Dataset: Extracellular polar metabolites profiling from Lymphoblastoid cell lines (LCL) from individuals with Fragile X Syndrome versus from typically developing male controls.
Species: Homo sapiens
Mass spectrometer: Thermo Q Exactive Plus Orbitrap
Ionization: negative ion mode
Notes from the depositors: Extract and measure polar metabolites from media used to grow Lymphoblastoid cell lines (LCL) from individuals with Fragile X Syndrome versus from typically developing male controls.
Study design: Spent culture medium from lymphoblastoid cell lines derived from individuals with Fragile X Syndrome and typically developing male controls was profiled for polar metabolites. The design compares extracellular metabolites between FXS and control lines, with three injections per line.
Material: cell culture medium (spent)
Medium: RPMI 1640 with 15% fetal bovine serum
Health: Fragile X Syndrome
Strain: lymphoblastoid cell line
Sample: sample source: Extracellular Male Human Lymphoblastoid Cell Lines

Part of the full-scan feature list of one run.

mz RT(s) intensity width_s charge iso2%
176.046 917 6.2e4 13 - -
160.062 917 5.9e4 9 - -
147.030 917 5.6e4 13 - -
162.030 917 5.0e4 6 - -
137.046 917 4.7e4 10 - -
176.057 917 4.2e4 6 - -
156.056 917 4.1e4 12 - -
185.046 917 4.0e4 12 - -
81.044 918 2.3e5 70 - -
200.057 918 7.5e4 12 - -
177.041 918 4.7e4 12 - -
91.029 924 3.7e5 7 - -
143.107 926 2.8e5 6 - -
158.046 926 7.6e4 15 - -
135.030 926 6.2e4 15 - -
188.057 926 5.8e4 15 - -
117.020 926 5.0e4 6 - -
135.066 926 5.0e4 16 - -
147.030 926 4.9e4 12 - -
146.054 926 4.3e4 15 - -
94.003 932 6.8e4 6 - -
143.107 933 3.2e5 10 - -
136.050 933 2.2e5 10 - -
81.044 933 2.0e5 38 - -
200.093 933 4.2e4 15 - -
156.056 935 4.4e4 13 - -
173.117 935 4.1e4 42 - -
94.003 942 4.1e4 7 - -
91.029 943 4.0e5 12 - -
130.040 943 3.0e5 9 - -
150.066 943 1.9e5 15 - -
89.013 943 7.5e4 34 - -
241.084 943 7.1e4 4 - -
118.003 943 6.0e4 4 - -
211.073 943 5.9e4 32 - -
217.073 943 5.3e4 32 - -
212.057 943 4.5e4 18 - -
189.041 943 4.5e4 9 - -
230.068 943 4.4e4 9 - -
172.051 945 5.9e4 15 - -
94.992 946 2.9e5 13 - -
114.055 948 2.8e5 16 - -
161.913 951 7.6e4 95 - -
143.107 954 3.2e5 22 1 -
107.036 955 4.0e4 15 - -
135.944 958 4.7e4 157 - -
114.055 959 2.8e5 10 1 -
176.082 964 5.1e4 15 - -
180.077 964 4.9e4 45 - -
219.088 964 4.5e4 28 - -
143.107 968 3.0e5 12 - -
160.062 968 7.3e4 26 - -
147.055 968 4.6e4 31 - -
148.062 968 4.1e4 18 - -
117.020 970 1.0e5 13 - -
94.003 970 1.0e5 6 - -
98.035 970 6.7e4 22 - -
118.003 970 5.3e4 4 - -
155.035 970 4.5e4 13 - -
207.088 970 4.2e4 15 - -
146.046 970 4.1e4 6 - -
170.046 970 4.0e4 13 - -
117.020 978 6.4e4 13 - -
